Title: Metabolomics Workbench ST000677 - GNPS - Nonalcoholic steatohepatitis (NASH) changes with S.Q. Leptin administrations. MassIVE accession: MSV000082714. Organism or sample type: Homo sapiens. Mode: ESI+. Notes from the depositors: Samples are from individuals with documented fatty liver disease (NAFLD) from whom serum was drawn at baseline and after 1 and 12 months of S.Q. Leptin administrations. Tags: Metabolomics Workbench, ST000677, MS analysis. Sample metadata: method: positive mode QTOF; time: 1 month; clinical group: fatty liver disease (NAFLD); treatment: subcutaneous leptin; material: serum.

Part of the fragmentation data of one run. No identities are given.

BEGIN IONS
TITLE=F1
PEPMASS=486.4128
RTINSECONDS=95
469.3893 100
433.3661 52
415.3539 39
451.3768 15
405.3775 10
486.4191 9
391.3640 8
291.2313 7
367.3567 6
397.3477 4
409.3697 4
END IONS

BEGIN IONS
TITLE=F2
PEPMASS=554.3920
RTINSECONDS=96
496.3414 100
554.3959 15
184.0731 14
478.3311 8
END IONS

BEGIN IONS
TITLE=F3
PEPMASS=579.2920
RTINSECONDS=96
301.1404 100
521.3394 9
519.3237 4
END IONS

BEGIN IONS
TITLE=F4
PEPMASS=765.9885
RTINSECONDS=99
518.3224 100
765.9879 29
459.2495 18
519.3290 5
END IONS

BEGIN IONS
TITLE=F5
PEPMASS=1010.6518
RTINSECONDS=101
1010.6499 100
518.3226 10
762.9830 2
496.3387 1
534.3063 1
519.3312 1
811.4913 1
1007.4420 1
510.3533 1
459.2491 1
END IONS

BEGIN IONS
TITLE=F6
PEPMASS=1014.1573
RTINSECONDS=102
518.3220 100
1014.1549 80
519.3253 32
459.2470 27
460.2503 4
END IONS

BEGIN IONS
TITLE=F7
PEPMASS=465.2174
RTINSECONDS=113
235.1483 100
331.1476 62
465.2130 50
448.3456 41
220.1248 28
237.1646 27
224.1714 20
223.1673 17
430.3464 15
412.3268 15
447.3532 14
197.0721 13
313.1351 12
119.0857 11
281.1169 10
213.0554 10
259.0133 10
223.1486 9
299.1133 8
402.3470 8
301.1498 6
448.3776 6
323.2402 5
429.3453 5
317.2438 5
225.0665 5
386.3245 5
345.2059 4
131.0867 4
181.1208 4
222.1429 4
145.1001 4
206.1600 4
429.3685 4
405.1859 4
289.2197 4
END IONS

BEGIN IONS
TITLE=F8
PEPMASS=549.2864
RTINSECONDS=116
549.2906 100
59.0622 12
532.2809 8
490.2431 3
435.1703 2
119.0855 2
184.0726 1
437.1974 1
531.3573 1
493.2324 1
229.0034 1
489.3288 1
531.4360 1
END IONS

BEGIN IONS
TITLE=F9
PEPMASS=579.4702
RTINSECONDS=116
301.1408 100
579.4756 27
355.2180 5
561.4807 4
END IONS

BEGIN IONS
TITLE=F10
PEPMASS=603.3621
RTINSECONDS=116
325.2109 100
301.1415 16
323.1851 4
END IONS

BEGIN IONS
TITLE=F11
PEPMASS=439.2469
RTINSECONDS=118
319.1939 100
439.2471 45
379.2175 23
320.1978 6
263.1286 6
135.0810 5
379.2606 3
END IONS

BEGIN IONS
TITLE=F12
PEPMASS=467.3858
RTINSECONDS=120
467.3853 100
404.3592 43
432.3548 32
414.3476 21
450.3635 21
59.0615 18
403.3557 4
431.3518 3
390.3477 3
413.3352 2
280.2407 2
449.3674 2
265.2131 2
334.2809 2
386.3525 2
396.3314 2
449.3442 2
358.2909 1
338.2355 1
280.2285 1
288.2431 1
279.2334 1
END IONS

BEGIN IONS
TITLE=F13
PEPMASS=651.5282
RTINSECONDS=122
651.5326 100
59.0619 9
595.2527 6
219.1746 3
591.2998 3
593.4978 2
510.3570 2
539.1821 1
533.3439 1
615.1554 1
184.0668 1
163.1210 1
104.1081 1
143.1530 1
END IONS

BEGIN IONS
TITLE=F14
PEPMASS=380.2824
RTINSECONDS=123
102.1273 100
320.2001 23
363.3153 12
233.0759 11
232.0780 9
251.0847 7
363.2169 7
251.1040 6
251.0482 6
338.9564 5
149.0259 5
319.1892 5
250.0825 4
320.2207 4
195.1284 3
195.1172 3
END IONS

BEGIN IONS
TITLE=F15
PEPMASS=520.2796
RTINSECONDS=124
503.2542 100
447.1943 32
313.1205 19
184.0717 8
369.1786 4
283.1096 3
END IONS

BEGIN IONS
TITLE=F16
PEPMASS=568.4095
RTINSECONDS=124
510.3573 100
568.4100 18
184.0732 11
492.3477 6
END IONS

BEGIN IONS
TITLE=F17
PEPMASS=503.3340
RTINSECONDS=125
503.3338 100
447.1927 9
313.1188 5
369.1864 2
485.4005 1
257.0560 1
227.0477 1
443.3900 1
283.1063 1
171.1175 1
501.7473 1
467.3893 1
391.1266 1
END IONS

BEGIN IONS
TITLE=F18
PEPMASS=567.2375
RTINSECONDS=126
567.2368 100
59.0623 13
550.4406 6
549.4630 5
532.4460 5
513.4182 3
549.4335 3
507.3261 3
531.4351 2
514.4241 2
526.2314 2
526.2671 2
507.1974 1
496.4161 1
377.3356 1
532.4711 1
531.4587 1
508.2484 1
279.2322 1
289.2118 1
549.4183 1
522.4308 1
507.3499 1
504.4167 1
407.3356 1
END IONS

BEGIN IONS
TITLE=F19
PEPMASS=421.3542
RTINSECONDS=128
421.3479 100
239.1478 56
403.3570 16
256.9967 14
361.1625 14
143.1202 8
338.9717 7
133.0817 6
361.0435 6
403.0358 5
385.3297 5
361.1442 5
89.0635 5
320.2029 4
195.1234 3
300.9936 3
231.0214 2
89.0567 2
59.0645 2
END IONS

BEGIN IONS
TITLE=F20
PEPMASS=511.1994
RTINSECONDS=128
511.1992 100
184.0727 90
493.3467 51
455.1330 34
185.0758 24
104.1074 19
105.1106 5
125.0001 5
328.2901 4
86.0966 3
492.3395 3
END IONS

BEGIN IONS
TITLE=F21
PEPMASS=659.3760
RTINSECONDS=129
659.3779 100
129.1022 67
553.2648 17
87.0543 7
460.2717 6
599.3084 5
618.1802 3
615.3061 3
599.3792 3
87.0654 2
END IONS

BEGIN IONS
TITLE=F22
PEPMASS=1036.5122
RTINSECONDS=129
531.2748 100
548.2999 52
1036.5123 52
397.2013 6
411.1817 4
119.0857 3
END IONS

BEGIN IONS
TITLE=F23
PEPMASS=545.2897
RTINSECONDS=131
545.2952 100
486.2668 17
527.4111 15
485.2765 11
487.2393 6
59.0613 4
527.4268 3
445.3076 2
294.1768 2
281.0770 2
487.3157 2
485.2242 2
267.1325 2
END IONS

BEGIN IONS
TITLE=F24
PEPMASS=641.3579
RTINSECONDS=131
641.3544 100
111.0916 41
581.3477 11
583.2497 7
531.2671 7
605.2219 5
606.4750 4
588.4214 3
153.1404 3
301.1434 3
578.4700 3
583.3567 2
528.4003 2
578.4930 2
623.4806 2
606.4357 2
583.2672 2
581.3965 2
581.4417 2
578.5311 2
546.3307 2
END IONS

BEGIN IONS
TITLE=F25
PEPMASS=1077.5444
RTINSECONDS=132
589.3278 100
1077.5409 16
546.3541 11
547.2685 10
547.3615 9
END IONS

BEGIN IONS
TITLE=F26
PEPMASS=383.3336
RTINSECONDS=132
383.3318 100
301.1427 27
301.2115 22
119.0841 10
327.1385 3
323.1877 3
147.1205 3
83.0489 2
147.0796 2
365.3503 2
135.0172 2
227.0867 2
211.0471 2
351.2784 2
195.0465 2
159.0211 1
104.9879 1
215.0791 1
201.1277 1
149.1347 1
157.0985 1
57.0757 1
END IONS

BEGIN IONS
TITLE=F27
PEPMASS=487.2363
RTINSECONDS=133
487.2385 100
235.1093 25
281.0710 17
217.0990 10
151.0513 3
427.2210 1
452.3898 1
431.1811 1
443.3203 1
149.0380 1
470.3197 1
469.3276 1
END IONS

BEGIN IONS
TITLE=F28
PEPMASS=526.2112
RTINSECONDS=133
509.1852 100
184.0735 19
453.1221 13
526.2150 12
185.0755 7
186.0766 4
335.1796 4
321.0256 3
END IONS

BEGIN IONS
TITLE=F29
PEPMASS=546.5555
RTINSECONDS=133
487.2805 100
341.3059 37
146.9814 23
END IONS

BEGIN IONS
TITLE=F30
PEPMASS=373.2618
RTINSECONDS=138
295.1948 100
264.2393 32
355.2122 32
313.2027 26
373.2616 24
356.2918 21
338.2666 16
245.2218 11
338.3121 10
246.2301 9
356.1204 9
356.1044 6
59.0629 6
121.1023 6
109.1008 5
292.3031 4
166.1668 4
320.3133 3
165.1577 3
161.1340 3
271.9436 3
133.1105 3
END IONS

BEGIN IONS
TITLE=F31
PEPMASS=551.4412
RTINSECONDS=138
551.4385 100
295.1957 64
534.2871 32
533.4599 7
313.2080 5
119.0887 5
120.0922 4
59.0639 3
237.1635 3
491.3224 3
238.1623 3
309.1368 2
399.2069 2
413.2002 2
515.4600 2
236.1501 2
END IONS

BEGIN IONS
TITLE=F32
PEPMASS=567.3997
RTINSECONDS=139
567.4012 100
532.4449 14
549.4521 14
550.4594 10
507.2126 6
549.3965 4
514.4394 4
507.3440 3
391.3569 3
550.4171 2
507.2600 2
59.0644 2
525.2737 2
291.1581 2
439.1425 1
550.2532 1
292.1921 1
364.3267 1
531.4670 1
508.3711 1
507.1860 1
219.1797 1
473.3417 1
377.3384 1
371.2437 1
59.0712 1
END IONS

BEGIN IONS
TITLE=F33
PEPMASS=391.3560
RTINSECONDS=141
149.0225 100
391.3562 25
167.0341 14
279.1616 9
59.0626 4
71.0857 3
END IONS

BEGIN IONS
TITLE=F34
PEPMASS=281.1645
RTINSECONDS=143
151.0278 100
150.0263 81
149.0224 48
281.1650 26
207.0911 17
206.0868 8
121.0289 5
122.0323 4
END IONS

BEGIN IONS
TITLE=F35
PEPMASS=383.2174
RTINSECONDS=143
301.1415 100
119.0862 14
301.2101 10
365.3079 9
323.2253 6
281.2592 4
211.0571 4
83.0511 3
81.0701 3
157.0982 3
323.1799 3
173.1258 3
161.1343 3
183.1169 3
END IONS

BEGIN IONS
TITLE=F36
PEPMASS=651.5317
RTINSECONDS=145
651.5333 100
184.0732 13
59.0623 10
185.0715 2
591.4069 1
185.0841 1
506.2957 1
525.3767 1
633.3238 1
634.3307 1
615.1792 1
593.4581 1
END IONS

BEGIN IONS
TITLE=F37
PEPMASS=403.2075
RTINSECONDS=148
403.2133 100
321.2112 76
343.1983 8
362.2405 5
343.2139 2
END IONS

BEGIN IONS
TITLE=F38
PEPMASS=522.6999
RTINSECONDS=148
184.0721 100
504.3495 38
504.4082 38
104.1067 33
486.3966 30
505.4168 25
459.2262 23
468.4014 23
477.2341 20
487.4155 17
403.2140 17
505.3327 16
504.3311 15
500.8153 12
468.3766 11
125.0004 11
505.4438 10
166.0653 8
504.4491 8
408.3169 7
384.3434 7
339.2865 7
408.3412 5
379.1164 5
86.0975 5
265.2614 4
505.3987 4
406.3713 4
END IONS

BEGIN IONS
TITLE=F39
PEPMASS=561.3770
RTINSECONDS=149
561.3824 100
59.0626 1
525.4702 1
479.1902 1
END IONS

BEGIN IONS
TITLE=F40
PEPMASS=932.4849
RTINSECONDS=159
637.3058 100
654.3321 62
932.4808 23
581.2446 10
END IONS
